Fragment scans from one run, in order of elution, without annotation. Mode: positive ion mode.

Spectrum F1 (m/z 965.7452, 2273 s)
{"peaks": [[231.0836,3],[249.0261,16],[585.5389,3],[589.4100,3],[603.4156,8],[621.3392,4],[797.7708,3],[933.7803,46],[934.7685,7],[947.6841,100],[948.7315,17]]}

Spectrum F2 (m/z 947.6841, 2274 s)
{"peaks": [[203.2445,2],[217.1164,7],[231.0861,21],[247.2719,5],[249.1031,88],[289.3587,4],[305.2099,7],[319.3734,3],[341.3070,7],[345.4125,19],[347.2526,2],[421.7031,2],[435.4227,11],[449.3854,11],[529.4183,28],[555.5983,3],[571.4674,9],[585.4733,76],[586.4669,3],[593.4538,10],[601.7454,2],[603.3934,100],[604.4770,5],[649.4961,26],[651.6902,4],[667.4236,12],[668.2106,2],[699.7776,28],[700.9454,7],[741.6628,5],[755.4955,4],[783.8236,4],[797.7488,4],[811.7962,3],[821.4888,6],[835.6295,4]]}

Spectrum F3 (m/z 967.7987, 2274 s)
{"peaks": [[231.1011,5],[249.0981,35],[585.4958,3],[589.4583,4],[603.4235,10],[604.4722,3],[621.4443,5],[797.7791,3],[933.7708,44],[934.7516,26],[935.7087,29],[947.6716,100],[948.7147,53],[949.6914,66],[950.8196,5]]}

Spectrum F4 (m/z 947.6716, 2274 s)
{"peaks": [[217.1185,8],[231.1177,15],[243.2701,3],[245.2545,5],[249.0251,79],[261.3082,4],[305.0454,9],[337.4175,12],[343.4038,13],[345.3717,11],[383.4246,5],[401.4678,100],[403.4688,3],[435.3206,3],[449.4338,7],[499.4629,3],[529.3074,23],[530.3220,5],[555.4212,2],[571.4965,6],[572.5631,2],[585.5682,55],[586.4766,6],[593.4173,7],[603.5222,68],[604.5308,14],[649.4672,15],[650.4474,3],[667.5110,12],[699.7162,22],[700.9612,7],[727.5235,5],[741.4548,5],[795.8392,2],[797.5257,3],[822.8348,3]]}

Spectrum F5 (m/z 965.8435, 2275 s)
{"peaks": [[231.0965,3],[249.0424,18],[585.4859,3],[589.4471,3],[603.4310,7],[621.5539,4],[797.7247,2],[933.7697,43],[934.8104,8],[947.6648,100],[948.6796,17]]}

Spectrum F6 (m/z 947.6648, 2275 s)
{"peaks": [[217.1466,6],[229.2925,3],[231.1605,19],[233.2414,4],[243.2860,5],[249.0590,100],[271.3403,3],[305.1078,11],[341.3445,6],[345.4288,13],[419.3702,12],[435.4081,9],[449.3279,11],[529.4130,28],[555.5984,3],[571.4621,16],[585.4057,67],[586.6417,5],[593.5438,13],[601.3895,7],[603.3036,85],[604.4444,8],[649.3559,21],[650.6407,3],[667.3589,12],[699.8701,27],[700.7382,3],[727.6201,8],[741.7062,5],[755.6222,3],[781.5600,3],[797.6546,6],[821.5128,3],[835.5342,8],[849.5735,2],[929.7311,3]]}

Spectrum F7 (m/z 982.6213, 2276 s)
{"peaks": [[266.9009,7],[275.1288,5],[309.3557,21],[353.4183,8],[355.3645,4],[397.1200,3],[399.3054,9],[441.6914,6],[549.6027,6],[573.1091,5],[591.4639,8],[704.7259,7],[723.0599,19],[757.6607,4],[769.8588,4],[795.3688,15],[803.8832,6],[815.0524,5],[828.0278,12],[861.8120,12],[868.7549,5],[901.8017,4],[910.1831,6],[927.6296,100],[928.2725,4],[928.9623,4],[929.6130,12],[945.6862,93],[946.5464,38],[948.6583,9],[963.1024,17],[963.7954,90],[964.9216,15],[965.5562,8],[979.9072,7],[980.8317,12]]}

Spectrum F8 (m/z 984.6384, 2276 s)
{"peaks": [[271.1949,3],[643.4234,100],[737.8243,5],[817.9302,3],[873.8570,2],[953.8666,6],[965.8655,14],[966.7300,32]]}

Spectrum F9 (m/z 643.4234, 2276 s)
{"peaks": [[177.0902,4],[191.1694,3],[209.2187,8],[271.0044,100],[289.0109,15],[363.0993,6],[395.3820,5],[457.4335,56],[471.4311,3],[475.4494,20],[489.4642,5],[531.5237,29],[549.7245,6],[551.2498,3],[611.2985,53],[625.4866,41],[641.4879,6]]}

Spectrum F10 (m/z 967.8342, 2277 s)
{"peaks": [[231.0320,5],[249.0538,31],[585.4810,3],[589.3760,3],[603.4025,10],[604.4074,3],[621.3968,6],[622.4517,2],[797.6601,3],[933.7864,44],[934.9250,33],[935.8253,21],[936.8880,3],[947.7581,100],[948.7637,63],[949.6913,58],[950.6756,7]]}

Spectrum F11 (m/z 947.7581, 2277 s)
{"peaks": [[217.1762,6],[231.1128,17],[249.1539,78],[250.1064,3],[305.0735,9],[319.2893,4],[337.3921,21],[343.4203,14],[401.4343,100],[403.7871,5],[415.3875,3],[419.4079,9],[435.5075,13],[449.5038,7],[529.2883,26],[530.3950,9],[571.4098,12],[585.4052,72],[586.3583,16],[593.4882,7],[594.4431,3],[603.3586,90],[604.3776,18],[649.5313,20],[650.4714,8],[667.2620,9],[668.4339,4],[699.8637,17],[700.7582,8],[728.5706,3],[741.5845,6],[797.6538,7],[821.8726,3],[835.8024,5],[891.6965,4],[929.8159,3]]}

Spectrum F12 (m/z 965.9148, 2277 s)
{"peaks": [[231.1031,3],[249.0676,18],[401.4635,3],[585.4948,4],[589.5055,3],[603.3734,9],[621.4452,5],[797.7501,3],[933.7695,46],[934.7955,12],[947.6855,100],[948.6946,27]]}

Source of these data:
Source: Halalkaliarchaeum desulfuricum
Instrument: LTQ XL
Preparation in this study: Freeze-dried biomass extracted by modified Bligh-Dyer, redissolved in hexane:isopropanol:water, analysed by normal-phase HPLC-ion trap MS (LTQ XL).
Setting: hypersaline lake isolate
Material: archaeal biomass lipid extract
Title: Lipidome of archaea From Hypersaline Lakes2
